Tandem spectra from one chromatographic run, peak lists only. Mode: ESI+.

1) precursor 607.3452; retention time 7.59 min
101.0976 1
111.0445 1
132.0766 1
192.1618 1
198.1287 2
212.1328 2
215.1588 1
229.1378 1
241.1457 1
249.1044 1
305.9514 1
307.1747 1
308.2318 1
309.0238 1
313.1964 1
314.2102 1
338.0632 1
354.2571 1
379.1736 6
379.2375 1
384.9214 1
397.1725 3
397.4159 1
435.1440 2
435.2015 8
439.1724 1
449.5201 1
461.3075 1
462.2968 2
475.1178 1
551.3058 1
551.3504 1
579.3056 1
581.2283 1
604.9467 1
607.3425 100

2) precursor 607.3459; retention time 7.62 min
101.0576 3
111.0392 2
131.0872 2
133.1028 2
176.1450 2
180.8956 2
189.0257 2
196.0912 2
207.0926 2
211.1273 2
223.0843 2
233.1090 2
234.9052 2
242.0977 4
262.0948 2
262.1406 2
307.1908 2
323.1779 3
354.2158 4
376.2049 2
379.1732 11
392.2494 3
408.1681 2
413.2003 2
435.1940 4
436.2167 6
462.2959 2
509.2156 2
509.3401 2
521.0532 3
522.4130 2
548.3588 2
549.3635 2
604.4227 2
605.3932 2
607.3446 100

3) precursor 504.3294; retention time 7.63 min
105.0685 9
133.0837 12
168.8890 9
175.0678 10
190.1225 18
191.1420 15
201.1587 9
208.1286 8
216.0979 15
230.0917 10
236.0860 12
236.1285 68
249.1127 13
250.1139 10
251.1488 9
252.1189 34
254.1366 60
288.1892 11
293.1320 8
305.1659 11
309.2758 8
318.1751 8
332.1866 20
333.1870 6
334.2063 7
335.2040 6
388.2418 10
392.1558 6
392.1999 43
442.2921 8
444.3071 90
445.2621 6
445.3082 25
448.2593 12
502.3208 14
504.3281 100

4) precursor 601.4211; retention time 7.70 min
117.0902 51
165.0245 26
175.1335 100
177.1267 24
186.1250 50
191.1427 27
209.0771 22
217.1171 24
233.1669 53
244.1637 26
274.1703 20
311.1544 22
311.1992 30
319.2254 22
331.1661 22
331.2134 54
332.2170 20
333.1319 27
361.2061 22
361.2346 30
365.2022 22
389.2442 62
390.2448 28
396.2207 32
409.2547 26
412.2529 25
447.2917 99
481.2546 26
487.3238 29
498.2731 22
505.3340 50
505.3942 24
514.3042 21
543.3759 34
583.2031 22
599.4438 27

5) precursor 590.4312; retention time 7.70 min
101.0909 18
108.0793 11
115.0743 18
117.0883 14
117.1139 26
157.1061 14
157.1223 15
175.1338 10
203.0755 11
235.1342 11
249.1098 14
278.1375 12
281.1452 11
291.1519 14
354.0922 12
367.2716 12
377.3009 11
380.1292 15
389.1951 20
399.2305 13
401.3017 11
407.2517 17
421.2435 12
422.2777 19
470.3150 14
474.2935 10
476.2921 14
482.9601 10
530.3463 16
566.3765 12
577.1284 11
587.0397 10
587.4170 100
588.0282 13
588.3475 31
588.4180 73

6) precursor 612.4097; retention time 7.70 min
157.1158 4
159.0950 5
161.0934 6
205.1181 6
225.8102 3
239.1513 4
283.2294 4
283.2609 16
310.1188 5
329.1953 4
335.1538 3
355.1879 3
359.2148 7
365.1262 3
370.2010 4
385.1762 4
389.7709 5
407.2385 3
416.2307 5
427.2687 3
436.2656 5
446.8081 3
447.0966 5
487.3331 7
491.3862 5
505.3224 5
506.3404 4
552.3937 3
554.2267 5
562.3590 3
563.3839 3
573.1657 3
597.2018 4
608.3725 4
609.3658 4
612.4085 100

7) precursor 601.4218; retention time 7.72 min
116.0719 41
117.0734 26
117.0933 100
146.0975 41
177.1178 29
193.0854 29
213.1463 36
229.1203 32
234.1100 32
239.0925 40
255.1535 43
257.1065 33
275.2303 47
301.2090 37
307.1404 28
312.1806 26
313.2784 40
331.1712 36
353.2011 34
389.2260 34
437.3287 28
472.2464 31
487.3118 27
491.2704 76
501.3116 34
502.2997 45
503.3210 29
505.3333 76
506.3403 39
522.3670 33
544.3839 37
563.3965 39
581.4665 29
597.3746 27
598.3870 41
599.3786 48

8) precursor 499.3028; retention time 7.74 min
107.0486 3
111.8951 1
112.9568 2
137.0078 2
163.0760 3
166.9998 3
167.9875 2
168.0697 1
197.0792 3
223.0906 3
227.1364 1
236.1077 2
236.1247 2
239.1456 1
263.1678 2
310.9663 1
314.1668 2
335.1797 2
335.2185 15
336.0213 1
338.3303 1
385.2679 2
387.2165 2
394.1007 2
442.3029 1
442.8306 1
482.0368 1
499.3039 100

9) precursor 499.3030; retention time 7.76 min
118.0291 6
159.1161 4
163.0607 5
174.0053 2
180.1368 4
190.1237 4
191.1143 5
197.9451 2
203.9231 2
206.1260 4
233.1135 5
234.1173 5
236.1342 5
236.1633 4
244.9974 3
253.2052 5
261.1844 4
261.2160 4
282.1811 4
302.0830 3
306.1778 2
321.6525 4
335.2200 14
336.1942 5
349.0754 1
354.2089 3
357.6649 3
358.2426 5
361.2284 4
390.1790 5
419.1926 3
425.1696 2
454.3084 2
457.2762 3
499.3030 100

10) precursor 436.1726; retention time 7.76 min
105.0691 100
109.0064 9
110.1059 12
119.0502 7
136.0182 15
150.9520 6
157.0986 10
165.0654 6
173.0054 7
179.0806 9
182.1012 5
191.1413 6
196.9761 8
206.1164 9
207.1172 9
223.1144 15
227.1809 11
228.0484 8
252.0903 6
254.0644 15
256.1267 5
263.0916 6
265.1817 5
269.0631 6
283.2495 8
301.1618 11
312.1497 8
332.1084 32
333.1154 14
357.1454 6
358.1292 26
358.1736 6
365.3286 9
391.1457 5
434.1620 6
436.1720 76

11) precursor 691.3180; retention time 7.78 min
193.1792 15
219.1472 7
257.1591 6
301.1899 9
303.1748 6
309.2786 8
315.0916 11
318.0990 9
327.1887 10
346.1966 7
373.1570 10
382.3054 12
413.2910 14
457.2801 7
463.2457 9
476.2147 9
483.2386 9
485.2178 7
487.3012 9
491.2275 7
513.0167 7
516.2700 10
517.2928 11
550.5231 10
550.5803 8
554.0131 11
577.2903 8
607.4297 6
629.4202 9
633.3339 8
687.4587 10
688.4224 15
689.4429 31
689.4999 7
689.6606 8
691.3105 100

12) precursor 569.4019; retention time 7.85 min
99.0601 4
105.0355 6
139.1115 4
162.0997 6
190.0545 3
221.1344 5
233.1655 5
235.1461 3
236.1316 5
237.1456 3
239.1406 5
257.2545 4
259.1125 4
263.1198 5
277.1551 4
281.1359 3
281.9543 3
289.1486 3
310.2770 4
311.1995 3
312.2643 3
323.0967 3
422.3351 2
446.1987 2
454.2397 2
456.2315 4
472.2938 2
475.1717 4
492.2740 3
496.3373 4
507.5558 4
510.9797 2
513.3599 3
567.3776 3
569.4075 100

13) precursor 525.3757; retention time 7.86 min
137.0967 8
160.1181 6
165.1205 7
167.9948 9
191.0871 5
191.1241 7
192.1552 10
193.1477 9
220.1765 10
242.0810 9
243.1217 5
243.1453 4
245.0035 5
279.1557 7
294.0923 7
304.1646 5
307.0392 3
331.0013 5
335.1071 5
359.2110 6
359.2463 6
360.2173 38
361.2162 8
361.2310 8
362.2214 6
483.1744 4
494.2220 5
504.4333 3
522.4464 5
523.3103 5
525.3743 100

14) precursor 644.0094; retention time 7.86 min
120.0145 7
140.9604 9
153.0015 7
154.9928 10
159.0810 5
169.0719 5
170.0841 7
173.0090 5
228.0182 4
265.2498 9
320.2219 8
325.0665 4
351.2152 6
361.1449 3
363.2757 6
382.2719 7
439.2390 5
463.3034 8
505.3287 6
515.3038 6
518.4731 4
530.1943 6
625.4402 4
628.5385 4
634.7705 5
641.4430 53
641.6728 6
641.8107 6
641.9301 100
642.3529 9
642.4350 21
644.0006 11

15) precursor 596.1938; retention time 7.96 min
107.0867 4
135.0800 6
163.1089 4
166.9857 9
167.9889 6
175.1073 7
177.0484 3
177.0887 8
178.0899 4
182.0108 7
188.1150 7
191.1427 100
192.1455 20
193.0629 4
213.0965 3
221.1052 4
239.1069 4
250.1530 4
281.1479 5
291.1552 4
322.1195 4
337.2204 4
373.1535 4
374.1472 4
383.1701 6
383.2234 12
384.2218 10
406.0571 6
446.0934 38
447.0870 4
448.0827 5
480.9384 4
540.1334 24
541.1303 10
542.1277 12
596.1970 100

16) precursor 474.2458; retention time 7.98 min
117.9557 10
128.1413 8
131.0824 30
132.0878 13
145.0982 8
152.0181 6
152.9898 7
163.1018 8
173.0726 7
173.1299 22
185.0896 3
191.1412 100
192.1457 8
194.0375 4
207.1326 4
275.1450 9
284.1025 9
293.1903 7
295.1995 8
296.9639 6
323.2325 5
324.1450 5
377.3565 6
417.8414 10
418.1797 89
419.1784 28
420.1792 5
433.0052 8
433.3126 8
457.3113 5
471.1925 8
472.3444 7
472.4054 6
474.2430 84

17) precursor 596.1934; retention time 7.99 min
135.0773 11
158.0820 9
159.1160 8
167.9919 9
175.1044 10
188.8787 15
191.1420 49
223.1463 18
234.1164 9
241.1613 9
269.1468 19
274.1367 11
284.1181 13
291.1565 19
303.0129 9
307.1602 13
311.1229 10
311.1642 22
335.8501 9
337.1936 8
353.2418 10
383.2207 9
385.2076 13
406.0532 19
409.2098 9
429.1967 11
435.2666 9
446.0940 27
447.0931 9
452.3189 16
485.0659 8
521.2339 9
540.3889 9
541.4150 8
543.1292 10
596.1929 100

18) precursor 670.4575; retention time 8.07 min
99.0442 5
157.1029 4
162.9176 4
175.1291 3
190.9001 3
233.1683 4
266.9883 4
284.8272 4
303.1023 3
323.1988 3
331.2143 4
348.1928 4
358.1234 2
369.3119 2
398.2592 2
418.9524 4
439.0932 3
447.2938 7
449.2733 3
463.3070 2
502.2569 2
505.2712 4
521.3929 4
533.2811 5
561.3530 3
571.4612 3
575.5139 2
592.9104 3
601.5533 2
604.4600 3
620.8386 2
622.0317 9
623.0273 7
641.3835 3
653.4641 3
670.4504 100

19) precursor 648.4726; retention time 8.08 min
117.0746 24
117.0853 27
123.0133 24
137.1040 30
157.1189 18
175.1107 26
175.1295 20
182.1083 21
210.1431 29
233.0720 22
233.1649 26
242.1006 18
291.2162 36
329.9133 43
331.1843 33
337.1096 28
349.2595 30
373.2589 18
396.2810 32
432.9597 39
449.1011 30
456.2953 31
488.3570 28
496.1673 18
505.6680 25
511.1182 28
516.2913 22
541.1909 36
568.4361 48
582.2393 24
590.4045 100
592.4144 19
607.0306 23
612.5297 23
646.3251 24
646.4558 23

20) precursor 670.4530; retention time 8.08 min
126.0740 6
137.1280 5
157.0934 6
183.1147 6
241.1234 4
243.9329 4
281.1991 4
294.9306 4
305.0857 4
305.2398 4
309.0952 4
313.1572 5
338.3016 3
344.7695 4
351.2979 5
369.1872 3
385.2448 5
407.2753 6
439.1441 6
447.2920 5
460.9176 3
505.2785 4
533.2655 5
551.3580 4
563.3815 11
568.4185 7
588.4543 4
592.4606 5
622.0179 40
623.0132 7
624.0408 3
630.1697 5
652.6319 4
653.0398 5
656.2789 4
670.4549 100

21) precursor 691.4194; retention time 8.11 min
118.0831 4
126.9765 5
149.0962 5
152.1080 3
175.1367 3
178.0759 3
211.0449 4
220.1811 5
221.1179 4
225.0634 4
227.0007 3
229.1935 4
249.0939 4
279.1162 3
298.2740 3
321.1660 3
323.0922 3
331.2250 3
361.2493 5
371.2408 5
397.0838 3
398.2166 3
414.9814 3
427.2031 4
433.2809 4
447.1916 3
525.3215 5
547.3261 4
549.4567 4
549.4905 5
550.5499 3
570.3054 3
591.3544 3
605.7776 4
686.5950 3
691.4214 100

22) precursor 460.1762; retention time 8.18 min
129.0652 4
136.0209 4
157.1023 7
160.0816 6
161.1014 4
167.9921 7
174.1013 5
175.0178 3
178.0781 5
181.0704 5
189.1293 38
190.1387 4
191.2115 3
197.0970 6
205.0939 4
220.0796 3
228.2097 3
237.0941 8
237.1276 100
238.0811 4
238.1311 16
240.0421 3
255.2083 4
263.1559 3
300.0457 7
300.8829 3
301.0546 3
309.9986 5
337.2865 4
348.0446 4
349.0565 4
382.1303 4
404.1158 34
405.1124 9
458.4791 4
460.1818 26

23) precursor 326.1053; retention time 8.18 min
100.0708 14
165.9790 29
166.9645 15
166.9841 12
181.1528 8
182.9925 8
198.9309 9
199.9625 100
200.2003 11
200.9623 16
201.2309 5
201.9603 11
201.9786 15
209.1894 12
225.1385 12
230.8671 15
240.1408 14
242.2542 9
262.8964 10
285.2696 10
307.3001 6
324.3217 9

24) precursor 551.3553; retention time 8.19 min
105.0738 15
115.0883 12
139.0759 67
163.0770 12
164.0700 14
165.0501 14
167.0702 55
167.0958 12
183.0689 17
185.0779 19
186.0859 11
205.1758 12
211.0878 15
233.1351 18
238.2816 12
264.0580 11
267.0855 20
299.3466 17
305.1714 21
343.2226 15
365.1126 16
379.2074 48
380.2122 40
381.2766 14
408.1833 13
421.2271 13
431.3120 11
437.2248 18
439.2263 28
490.4959 13
491.2923 18
491.3345 27
492.3397 32
545.1379 14
549.3200 18
551.3635 100

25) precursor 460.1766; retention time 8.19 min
130.0769 8
137.0156 8
139.0340 9
139.0748 13
145.1005 9
158.0766 11
159.0837 9
163.1467 8
175.0137 10
179.9906 7
181.0622 15
189.1257 73
190.1313 18
191.0847 11
195.0760 6
197.0982 9
207.0912 9
207.9312 6
222.0941 8
231.1809 12
237.1297 94
238.1328 36
243.8886 9
249.1665 8
251.1387 7
303.0898 8
348.0459 13
349.0487 6
356.0871 6
358.9695 9
404.1158 100
405.1167 25
406.1056 6
458.3618 9
458.4359 8
458.4753 7

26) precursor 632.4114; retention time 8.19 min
148.0705 7
167.9867 9
209.0823 7
211.0931 25
219.9157 9
232.1162 10
234.1470 12
235.1463 8
236.1066 9
238.1216 11
262.1443 21
266.1382 13
267.1464 8
277.0866 9
290.1368 11
293.1792 30
294.1675 13
304.0618 9
308.1467 22
309.1521 8
310.1117 7
337.2427 7
345.1807 7
348.1376 7
356.0622 7
382.2119 10
460.2835 11
491.4514 8
520.2596 10
571.4254 8
572.3973 15
573.3553 7
573.3868 10
586.4146 10
630.4072 8
632.4117 100

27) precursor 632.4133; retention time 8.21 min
117.0655 11
169.0411 9
182.8981 9
183.0571 8
187.1516 9
193.0833 15
194.1225 9
207.1406 8
209.0777 15
211.0981 28
212.1035 17
216.1381 8
244.1344 21
246.0944 11
262.1415 9
263.1307 8
266.1416 30
290.1299 10
291.1440 10
293.1813 21
308.1469 16
325.1570 9
328.1812 9
355.2158 10
460.2800 9
516.3157 8
518.3411 11
520.2783 11
554.4083 8
568.4111 9
570.3626 10
572.3959 38
573.4055 15
629.4031 9
630.4006 15
632.4131 100

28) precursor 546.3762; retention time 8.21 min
168.9986 7
183.0613 11
183.0828 7
191.1601 8
205.0478 7
207.9855 6
221.0847 8
239.1676 6
253.0509 5
256.2841 8
264.2285 5
312.1483 9
320.1911 7
325.0918 6
337.1335 8
345.1287 8
376.1660 10
378.1901 9
390.2591 5
393.2196 5
432.2377 26
433.2553 12
434.2492 25
435.2359 11
437.2137 6
438.4162 5
488.3034 9
489.3147 9
494.0141 7
543.2836 5
543.3384 6
543.4067 17
543.4896 7
544.3712 10
544.4407 8
546.3769 100

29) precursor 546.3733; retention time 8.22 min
105.0353 9
137.0566 15
147.0420 8
147.1184 10
165.0580 16
167.0664 9
183.0666 22
225.0938 8
234.1419 8
249.1135 13
269.1642 8
287.1618 7
303.2151 11
376.2337 9
377.2231 7
378.3112 7
392.0384 7
395.0231 7
432.2277 15
434.2453 40
435.2633 11
437.2110 16
460.3567 6
489.3123 9
490.3046 8
491.3255 9
493.9959 11
507.3179 6
528.4669 11
530.2372 7
533.3074 7
534.3784 7
543.4380 23
544.3746 9
544.4247 28
546.3729 100

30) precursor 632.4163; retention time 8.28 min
154.0489 18
162.9076 23
165.0506 25
167.0594 18
179.1010 20
201.1203 23
208.0329 20
216.1310 19
218.1671 36
221.1175 40
225.0381 27
237.1460 26
238.1048 26
248.1469 18
266.1340 30
267.1393 26
279.0746 20
293.1750 44
294.1803 34
301.0572 19
301.1843 20
308.1493 17
327.1743 22
362.1685 23
373.1600 20
393.2747 19
430.2759 18
458.2628 19
461.2683 18
477.3113 26
498.3552 19
504.3127 17
540.3160 19
570.3968 22
590.7782 22
632.4107 100

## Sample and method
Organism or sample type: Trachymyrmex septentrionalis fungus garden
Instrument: maXis
Preparation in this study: Fungus garden extracted with DCM:MeOH 2:1; UPLC on Kinetex 1.7 um C18 column (50x2.1 mm) with maXis Q-TOF (Bruker) ESI MS/MS.
Extract: DCM:MeOH 2:1
Material: fungus garden
Method: C18 UHPLC, maXis Q-TOF ESI
Title: 20180213 NSF FGA metadata MassIVE
